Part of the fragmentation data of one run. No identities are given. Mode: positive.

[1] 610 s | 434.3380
• 434.3408 → 100;
• 431.4679 → 12;
• 95.0661 → 12;
• 157.0675 → 12;
• 143.0578 → 11;
• 431.2243 → 11;
• 180.9923 → 11;
• 281.1080 → 11;
• 362.1701 → 11;
• 372.3341 → 11;
• 144.0725 → 11;
• 216.0211 → 10;
• 182.8775 → 10;
• 170.0859 → 10;
• 162.0927 → 10;
• 184.8805 → 10;
• 158.0807 → 9;
• 323.2351 → 9;
• 407.3527 → 9;
• 211.1315 → 9;
• 176.0528 → 9;
• 209.1890 → 9

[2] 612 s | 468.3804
• 468.3805 → 100;
• 466.5312 → 9;
• 214.2454 → 8;
• 283.2587 → 8;
• 341.2866 → 8;
• 176.0464 → 8;
• 147.0058 → 8;
• 124.0766 → 8;
• 131.0733 → 7;
• 404.7649 → 7;
• 172.0207 → 7;
• 227.1593 → 7;
• 162.9697 → 6;
• 198.0107 → 6;
• 242.8492 → 6;
• 466.3788 → 6;
• 113.9179 → 6;
• 393.2298 → 6;
• 310.1637 → 6;
• 122.0892 → 6;
• 459.5053 → 5;
• 160.0213 → 5

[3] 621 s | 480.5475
• 480.5438 → 100;
• 464.5118 → 22;
• 254.2684 → 17;
• 242.2795 → 17;
• 227.1833 → 17;
• 434.0817 → 17;
• 363.1886 → 15;
• 111.0983 → 14;
• 137.1187 → 14;
• 320.3217 → 14;
• 380.9063 → 14;
• 162.1156 → 14;
• 343.3095 → 14;
• 345.9186 → 14;
• 441.3016 → 12;
• 286.3048 → 12;
• 226.2464 → 12;
• 111.0669 → 11;
• 280.1057 → 11;
• 442.0996 → 11;
• 443.2958 → 10;
• 264.0398 → 10

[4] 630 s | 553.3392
• 497.2744 → 100;
• 550.6273 → 55;
• 551.6244 → 48;
• 498.2743 → 31;
• 550.5817 → 27;
• 441.2100 → 25;
• 284.2896 → 16;
• 255.2750 → 11;
• 266.1075 → 11;
• 442.2137 → 10;
• 353.1093 → 10;
• 87.0330 → 10;
• 331.1671 → 10;
• 203.0834 → 10;
• 422.2018 → 9;
• 209.0737 → 9;
• 379.9556 → 9;
• 313.8924 → 9;
• 319.1516 → 9;
• 550.6845 → 9;
• 150.1218 → 9;
• 547.0725 → 9

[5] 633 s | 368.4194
• 368.4187 → 100;
• 162.0370 → 19;
• 128.9356 → 12;
• 324.3178 → 11;
• 122.0870 → 11;
• 146.9937 → 11;
• 176.0543 → 10;
• 233.1063 → 10;
• 215.9977 → 9;
• 148.0804 → 9;
• 177.0687 → 8;
• 213.1005 → 8;
• 284.2866 → 8;
• 325.3149 → 8;
• 211.1834 → 7;
• 255.1165 → 7;
• 321.2081 → 7;
• 259.1299 → 7;
• 143.0481 → 7;
• 285.2863 → 6;
• 270.1705 → 5;
• 365.2256 → 5

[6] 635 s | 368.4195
• 368.4200 → 100;
• 308.2930 → 14;
• 213.1291 → 13;
• 221.2118 → 12;
• 282.3121 → 12;
• 271.1678 → 12;
• 324.3160 → 11;
• 213.1001 → 10;
• 279.1545 → 10;
• 214.1083 → 10;
• 325.3200 → 10;
• 111.0332 → 10;
• 366.2860 → 9;
• 125.0594 → 9;
• 185.8790 → 9;
• 287.1897 → 9;
• 238.1289 → 8;
• 299.1949 → 7;
• 240.0963 → 7;
• 175.9776 → 7;
• 366.1909 → 7;
• 131.0139 → 6

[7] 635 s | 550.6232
• 550.6219 → 100;
• 176.0541 → 14;
• 266.2795 → 14;
• 321.1899 → 14;
• 464.5081 → 13;
• 149.9976 → 13;
• 235.0801 → 12;
• 460.7028 → 12;
• 284.8027 → 11;
• 269.8044 → 11;
• 429.3022 → 11;
• 167.0196 → 11;
• 295.8927 → 11;
• 313.0056 → 11;
• 425.1972 → 11;
• 311.2881 → 10;
• 168.0257 → 10;
• 498.2900 → 10;
• 218.9056 → 10;
• 394.2824 → 10;
• 127.0438 → 10;
• 241.2621 → 10

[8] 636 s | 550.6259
• 550.6230 → 100;
• 111.0310 → 21;
• 103.9920 → 20;
• 443.4757 → 20;
• 192.9049 → 18;
• 465.5177 → 18;
• 342.9558 → 17;
• 497.2758 → 17;
• 540.3845 → 17;
• 106.0970 → 17;
• 162.9824 → 16;
• 287.7395 → 16;
• 281.2847 → 16;
• 300.8068 → 16;
• 465.2417 → 16;
• 341.3709 → 15;
• 366.1457 → 15;
• 82.9222 → 15;
• 486.3665 → 15;
• 319.0101 → 14;
• 184.8750 → 14;
• 492.5413 → 14

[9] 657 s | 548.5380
• 264.2634 → 100;
• 164.9197 → 54;
• 298.3434 → 49;
• 285.2615 → 43;
• 545.3688 → 41;
• 348.6788 → 40;
• 169.2007 → 39;
• 121.0502 → 39;
• 517.2956 → 39;
• 546.5532 → 37;
• 436.4085 → 37;
• 148.0733 → 36;
• 425.2719 → 36;
• 162.0372 → 35;
• 220.9492 → 35;
• 284.2823 → 34;
• 299.2919 → 33;
• 158.9544 → 33;
• 298.3036 → 33;
• 79.0362 → 32;
• 167.0559 → 32;
• 360.2888 → 32

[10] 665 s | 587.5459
• 587.5453 → 100;
• 116.9898 → 15;
• 137.1187 → 15;
• 279.1017 → 15;
• 111.0375 → 15;
• 158.9498 → 14;
• 155.0730 → 14;
• 226.9393 → 14;
• 336.9337 → 14;
• 194.1827 → 13;
• 162.9836 → 12;
• 583.9369 → 12;
• 90.9627 → 11;
• 386.0448 → 11;
• 259.0532 → 11;
• 542.3040 → 11;
• 227.9389 → 11;
• 82.9276 → 10;
• 190.0083 → 10;
• 519.2638 → 10;
• 138.8609 → 10;
• 308.2759 → 10

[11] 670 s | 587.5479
• 587.5471 → 100;
• 216.9162 → 16;
• 127.0642 → 12;
• 128.9108 → 11;
• 186.8890 → 11;
• 190.0029 → 11;
• 278.9059 → 10;
• 210.0439 → 10;
• 260.9510 → 10;
• 358.8675 → 9;
• 585.5274 → 9;
• 226.9577 → 9;
• 343.2101 → 9;
• 421.0719 → 9;
• 230.9715 → 8;
• 384.0127 → 8;
• 480.5795 → 8;
• 218.9088 → 8;
• 519.2776 → 8;
• 224.9445 → 8;
• 283.0814 → 8;
• 240.0844 → 8

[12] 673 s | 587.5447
• 587.5460 → 100;
• 158.9490 → 16;
• 175.9407 → 12;
• 521.3491 → 12;
• 383.3112 → 12;
• 204.0990 → 11;
• 299.8693 → 11;
• 475.2550 → 11;
• 290.8635 → 11;
• 267.9593 → 11;
• 520.9860 → 11;
• 218.9115 → 11;
• 172.1039 → 10;
• 176.0515 → 10;
• 446.3222 → 10;
• 235.0405 → 10;
• 412.2133 → 10;
• 541.6230 → 10;
• 148.9282 → 10;
• 316.2073 → 10;
• 182.9498 → 9;
• 183.1031 → 9

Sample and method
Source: Homo sapiens
Mass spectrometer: maXis
Sample: method: C18 reversed-phase, positive ESI, maXis qTOF; material: sputum
Project: Cross Sectional CF Sputum Samples
